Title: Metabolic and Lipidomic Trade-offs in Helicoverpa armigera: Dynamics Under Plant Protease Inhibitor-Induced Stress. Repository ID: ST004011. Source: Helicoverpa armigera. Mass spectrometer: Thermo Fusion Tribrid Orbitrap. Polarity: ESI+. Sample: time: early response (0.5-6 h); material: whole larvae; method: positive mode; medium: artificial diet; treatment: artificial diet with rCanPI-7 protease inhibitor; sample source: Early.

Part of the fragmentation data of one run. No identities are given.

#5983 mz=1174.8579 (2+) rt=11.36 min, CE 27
146.9809 / 10% | 184.0722 / 100% | 597.4819 / 8% | 623.4974 / 14% | 721.4736 / 7% | 747.4894 / 13% | 780.5476 / 13% | 784.5801 / 13% | 806.5620 / 23% | 807.5660 / 8%

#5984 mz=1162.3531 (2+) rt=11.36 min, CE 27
146.9809 / 12% | 184.0722 / 100% | 597.4827 / 15% | 623.4969 / 8% | 721.4737 / 12% | 758.5657 / 12% | 759.5668 / 9% | 780.5474 / 19% | 781.5513 / 13% | 806.5648 / 10%

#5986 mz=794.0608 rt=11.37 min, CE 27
86.0960 / 28% | 146.9809 / 100% | 184.0721 / 55% | 219.1729 / 20% | 597.4816 / 58% | 598.4855 / 18% | 623.4971 / 53% | 624.5004 / 19% | 721.4738 / 20% | 747.4896 / 17%

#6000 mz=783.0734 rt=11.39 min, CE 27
86.0961 / 3% | 184.0723 / 100%

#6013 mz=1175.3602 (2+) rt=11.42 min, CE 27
86.0960 / 8% | 146.9810 / 14% | 184.0722 / 100% | 623.4980 / 12% | 624.4998 / 8% | 747.4895 / 12% | 780.5477 / 11% | 784.5795 / 11% | 806.5627 / 18% | 807.5660 / 13%

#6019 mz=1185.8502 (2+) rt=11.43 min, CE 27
146.9810 / 22% | 335.2559 / 18% | 337.2716 / 77% | 597.4835 / 100% | 599.4975 / 20% | 623.4971 / 41% | 747.4892 / 30% | 780.5477 / 32% | 806.5615 / 57% | 807.5654 / 20%

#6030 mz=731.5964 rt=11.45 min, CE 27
184.0722 / 100% | 185.0757 / 22% | 186.0765 / 10% | 589.5145 / 3% | 590.5186 / 46%

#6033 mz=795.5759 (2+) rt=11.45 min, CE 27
86.0961 / 5% | 146.9810 / 14% | 184.0722 / 100% | 606.5505 / 6% | 612.5004 / 8% | 623.4975 / 23% | 736.4919 / 6% | 747.4893 / 17% | 784.5805 / 11% | 806.5625 / 24%

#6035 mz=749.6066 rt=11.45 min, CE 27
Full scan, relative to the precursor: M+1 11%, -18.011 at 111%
184.0723 / 100% | 185.0757 / 21% | 186.0764 / 10%

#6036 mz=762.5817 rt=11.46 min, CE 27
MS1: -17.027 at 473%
86.0961 / 4% | 184.0722 / 100% | 185.0757 / 40% | 186.0765 / 39% | 187.0800 / 9% | 577.5154 / 7% | 762.5782 / 3%

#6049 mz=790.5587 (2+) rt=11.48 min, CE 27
184.0722 / 7% | 605.5462 / 100%

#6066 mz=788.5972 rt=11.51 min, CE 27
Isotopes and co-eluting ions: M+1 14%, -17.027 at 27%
86.0960 / 4% | 184.0722 / 100% | 185.0757 / 38% | 186.0765 / 38% | 187.0799 / 8% | 603.5309 / 47%

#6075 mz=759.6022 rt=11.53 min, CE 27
184.0724 / 100% | 185.0755 / 12%

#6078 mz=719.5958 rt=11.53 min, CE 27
95.0851 / 4% | 184.0723 / 13% | 577.5161 / 7% | 578.5190 / 100%

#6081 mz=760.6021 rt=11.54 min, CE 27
86.0961 / 3% | 184.0725 / 100% | 185.0755 / 24% | 186.0764 / 9%

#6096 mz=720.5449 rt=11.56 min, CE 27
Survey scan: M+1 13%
95.0851 / 4% | 184.0721 / 35% | 185.0756 / 5% | 561.5396 / 4% | 577.5155 / 10% | 578.5185 / 14% | 579.5213 / 100%

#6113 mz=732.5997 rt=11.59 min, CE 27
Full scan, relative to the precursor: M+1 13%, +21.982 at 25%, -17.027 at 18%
184.0721 / 100% | 185.0756 / 18% | 186.0764 / 13% | 591.5262 / 5%

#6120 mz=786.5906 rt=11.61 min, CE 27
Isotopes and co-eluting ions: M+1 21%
86.0960 / 3% | 184.0723 / 100% | 185.0756 / 24% | 186.0764 / 8%

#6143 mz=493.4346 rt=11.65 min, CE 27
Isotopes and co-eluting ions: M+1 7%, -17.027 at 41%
97.1008 / 4% | 111.1164 / 4% | 165.0901 / 4% | 166.0934 / 5% | 207.1005 / 48% | 208.1038 / 100% | 209.1058 / 100% | 210.1083 / 34% | 434.3955 / 12% | 476.4059 / 27%

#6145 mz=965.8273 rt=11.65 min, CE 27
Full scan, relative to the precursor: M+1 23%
165.0900 / 6% | 207.1004 / 100% | 208.1037 / 67% | 209.1059 / 22% | 432.3893 / 5% | 433.3923 / 4% | 473.3961 / 16% | 474.3995 / 41% | 475.4026 / 42% | 476.4056 / 15%

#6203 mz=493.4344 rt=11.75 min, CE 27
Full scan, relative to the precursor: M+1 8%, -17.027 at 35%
97.1008 / 4% | 111.1164 / 4% | 150.0986 / 4% | 166.0934 / 5% | 207.1004 / 48% | 208.1037 / 96% | 209.1058 / 100% | 210.1083 / 34% | 434.3955 / 13% | 476.4057 / 28%

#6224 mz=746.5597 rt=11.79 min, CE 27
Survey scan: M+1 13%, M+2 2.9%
81.0695 / 3% | 95.0851 / 4% | 184.0722 / 45% | 603.5312 / 9% | 604.5344 / 13% | 605.5377 / 100%

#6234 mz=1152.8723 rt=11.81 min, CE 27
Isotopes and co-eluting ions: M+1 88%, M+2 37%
439.2008 / 3% | 495.2631 / 31% | 551.3256 / 73% | 607.3881 / 100% | 663.4502 / 75%

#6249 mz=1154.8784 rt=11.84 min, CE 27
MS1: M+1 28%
496.2662 / 30% | 551.3252 / 42% | 552.3286 / 71% | 553.3317 / 35% | 607.3876 / 49% | 608.3908 / 100% | 609.3940 / 57% | 663.4498 / 28% | 664.4532 / 71% | 665.4565 / 50%

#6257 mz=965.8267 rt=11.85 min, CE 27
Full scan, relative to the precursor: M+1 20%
165.0900 / 7% | 195.1006 / 3% | 207.1002 / 100% | 208.1036 / 65% | 209.1057 / 24% | 432.3905 / 5% | 473.3950 / 17% | 474.3990 / 44% | 475.4025 / 42% | 476.4055 / 14%

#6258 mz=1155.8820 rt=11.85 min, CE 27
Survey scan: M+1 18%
496.2661 / 35% | 552.3284 / 74% | 553.3318 / 64% | 607.3874 / 33% | 608.3906 / 93% | 609.3939 / 100% | 610.3969 / 41% | 664.4531 / 60% | 665.4563 / 80% | 666.4593 / 39%

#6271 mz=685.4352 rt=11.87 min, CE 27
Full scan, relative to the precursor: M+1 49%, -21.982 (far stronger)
685.2930 / 1% | 685.3207 / 1% | 685.4313 / 100% | 685.5707 / 1%

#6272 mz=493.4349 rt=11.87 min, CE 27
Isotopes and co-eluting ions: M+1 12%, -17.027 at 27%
97.1007 / 4% | 111.1163 / 5% | 165.0899 / 4% | 166.0936 / 5% | 207.1002 / 48% | 208.1036 / 100% | 209.1058 / 91% | 210.1082 / 34% | 434.3951 / 12% | 476.4053 / 29%

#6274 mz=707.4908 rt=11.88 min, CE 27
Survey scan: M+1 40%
184.0721 / 54% | 495.2626 / 67% | 496.2654 / 65% | 551.3247 / 90% | 552.3282 / 100% | 566.5514 / 33% | 607.3877 / 59% | 608.3907 / 87% | 663.4488 / 26% | 664.4521 / 28%

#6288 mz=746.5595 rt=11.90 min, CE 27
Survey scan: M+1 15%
81.0695 / 3% | 95.0851 / 4% | 184.0722 / 63% | 566.5471 / 3% | 603.5308 / 8% | 604.5343 / 12% | 605.5377 / 100%

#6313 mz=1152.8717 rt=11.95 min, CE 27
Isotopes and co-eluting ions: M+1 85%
439.2005 / 3% | 495.2626 / 34% | 551.3250 / 77% | 607.3873 / 100% | 663.4495 / 69%

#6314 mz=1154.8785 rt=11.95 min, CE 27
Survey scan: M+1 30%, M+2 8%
496.2660 / 31% | 551.3249 / 43% | 552.3283 / 74% | 553.3315 / 35% | 607.3875 / 47% | 608.3906 / 100% | 609.3938 / 57% | 663.4495 / 29% | 664.4529 / 68% | 665.4562 / 48%

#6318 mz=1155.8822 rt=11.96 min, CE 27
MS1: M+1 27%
496.2661 / 32% | 552.3284 / 75% | 553.3313 / 67% | 607.3876 / 32% | 608.3904 / 100% | 609.3937 / 100% | 610.3966 / 42% | 664.4529 / 64% | 665.4563 / 74% | 666.4590 / 40%

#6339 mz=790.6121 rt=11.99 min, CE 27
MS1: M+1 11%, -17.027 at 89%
86.0960 / 4% | 184.0722 / 100% | 185.0757 / 44% | 186.0765 / 45% | 187.0799 / 10% | 605.5457 / 7% | 790.6075 / 4%

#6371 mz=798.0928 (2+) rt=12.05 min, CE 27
146.9808 / 7% | 184.0721 / 100% | 185.0754 / 5% | 625.5123 / 13% | 626.5161 / 5% | 749.5041 / 10% | 750.5076 / 4% | 786.5957 / 6% | 808.5772 / 13% | 809.5803 / 5%

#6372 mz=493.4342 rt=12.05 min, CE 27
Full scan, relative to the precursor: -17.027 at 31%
83.0852 / 4% | 97.1008 / 4% | 111.1163 / 4% | 166.0932 / 5% | 207.1002 / 51% | 208.1035 / 100% | 209.1058 / 91% | 210.1081 / 31% | 434.3951 / 12% | 476.4052 / 33%

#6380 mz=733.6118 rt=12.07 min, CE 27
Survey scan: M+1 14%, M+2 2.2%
184.0723 / 100% | 185.0755 / 20% | 186.0763 / 8%

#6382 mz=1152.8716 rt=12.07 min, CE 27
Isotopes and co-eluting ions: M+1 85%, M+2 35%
439.2001 / 4% | 495.2624 / 33% | 551.3248 / 75% | 607.3870 / 100% | 663.4492 / 73%

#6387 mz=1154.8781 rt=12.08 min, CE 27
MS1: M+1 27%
496.2658 / 32% | 551.3246 / 44% | 552.3279 / 72% | 553.3315 / 36% | 607.3874 / 52% | 608.3903 / 100% | 609.3933 / 58% | 663.4495 / 31% | 664.4525 / 74% | 665.4559 / 53%

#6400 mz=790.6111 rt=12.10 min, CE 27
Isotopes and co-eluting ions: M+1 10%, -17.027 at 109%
86.0960 / 4% | 184.0721 / 100% | 185.0756 / 43% | 186.0764 / 41% | 187.0799 / 9% | 605.5453 / 7% | 790.6079 / 4%

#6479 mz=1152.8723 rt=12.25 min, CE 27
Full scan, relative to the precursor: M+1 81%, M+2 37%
439.1994 / 4% | 495.2623 / 32% | 551.3248 / 71% | 607.3870 / 100% | 663.4492 / 78%

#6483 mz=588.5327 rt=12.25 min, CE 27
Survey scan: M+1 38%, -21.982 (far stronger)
173.4997 / 1% | 588.5285 / 100%

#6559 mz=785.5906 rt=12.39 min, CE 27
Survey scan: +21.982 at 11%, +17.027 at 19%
184.0721 / 100% | 185.0756 / 11%

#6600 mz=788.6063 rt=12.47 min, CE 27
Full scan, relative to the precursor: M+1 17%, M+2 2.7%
184.0724 / 100% | 185.0756 / 22% | 186.0765 / 8%

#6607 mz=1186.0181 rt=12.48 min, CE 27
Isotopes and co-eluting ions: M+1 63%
591.4924 / 47% | 617.5076 / 100%

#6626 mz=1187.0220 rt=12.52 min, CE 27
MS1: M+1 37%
591.4922 / 46% | 592.4957 / 40% | 617.5076 / 96% | 618.5109 / 100%

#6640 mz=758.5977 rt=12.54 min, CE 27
184.0722 / 100% | 185.0755 / 9% | 337.2715 / 7% | 338.2749 / 9% | 339.2778 / 5% | 617.5850 / 3%

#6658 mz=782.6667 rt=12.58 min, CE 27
81.0695 / 3% | 86.0960 / 4% | 95.0851 / 4% | 107.0850 / 4% | 109.1007 / 3% | 121.1005 / 3% | 146.9809 / 5% | 147.1160 / 4% | 184.0722 / 100% | 599.4978 / 7%

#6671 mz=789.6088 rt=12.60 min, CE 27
184.0723 / 100% | 185.0755 / 12%

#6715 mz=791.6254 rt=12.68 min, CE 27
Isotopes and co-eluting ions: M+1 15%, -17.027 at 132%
86.0961 / 4% | 184.0723 / 100% | 185.0757 / 33% | 186.0765 / 21%

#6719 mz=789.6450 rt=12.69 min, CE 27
184.0725 / 100% | 185.0755 / 12%

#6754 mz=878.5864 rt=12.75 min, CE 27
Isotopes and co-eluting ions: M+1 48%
86.0960 / 14% | 90.0644 / 3% | 146.9809 / 52% | 547.4684 / 4% | 563.4643 / 4% | 605.5461 / 26% | 627.5283 / 100% | 751.5200 / 75% | 810.5934 / 100%

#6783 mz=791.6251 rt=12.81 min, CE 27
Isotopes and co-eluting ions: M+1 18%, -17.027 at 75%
184.0722 / 100% | 185.0756 / 31% | 186.0764 / 21% | 791.6207 / 3%

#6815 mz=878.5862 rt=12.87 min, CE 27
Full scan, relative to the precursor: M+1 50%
86.0960 / 13% | 146.9808 / 54% | 549.4828 / 6% | 605.5461 / 27% | 627.5278 / 100% | 633.5035 / 4% | 751.5196 / 75% | 810.5929 / 97%

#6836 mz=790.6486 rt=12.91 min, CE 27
184.0723 / 100% | 185.0755 / 24% | 186.0764 / 8%

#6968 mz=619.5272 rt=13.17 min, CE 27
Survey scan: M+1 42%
234.2198 / 1% | 235.2234 / 1% | 313.2714 / 1% | 619.5230 / 100%

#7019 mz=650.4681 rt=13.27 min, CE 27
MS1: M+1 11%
335.2560 / 1% | 338.3399 / 1% | 348.1781 / 1% | 349.1812 / 1% | 442.2925 / 2% | 443.2953 / 4% | 444.2986 / 3% | 593.3979 / 1% | 594.4025 / 2% | 650.4647 / 100%

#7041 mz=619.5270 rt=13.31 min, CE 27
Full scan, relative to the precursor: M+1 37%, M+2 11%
173.4980 / 3% | 234.2198 / 1% | 619.5233 / 100%

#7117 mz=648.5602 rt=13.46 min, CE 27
147.1160 / 10% | 291.1127 / 10% | 347.1748 / 23% | 348.1783 / 22% | 385.2266 / 9% | 386.2303 / 11% | 441.2892 / 51% | 442.2924 / 100% | 592.3961 / 37% | 648.5573 / 53%

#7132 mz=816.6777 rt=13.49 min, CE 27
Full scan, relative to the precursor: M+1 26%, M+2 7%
81.0695 / 5% | 95.0851 / 5% | 109.1006 / 4% | 184.0721 / 100% | 185.0756 / 14% | 186.0763 / 5% | 197.0795 / 53% | 198.0829 / 25% | 199.0845 / 5%
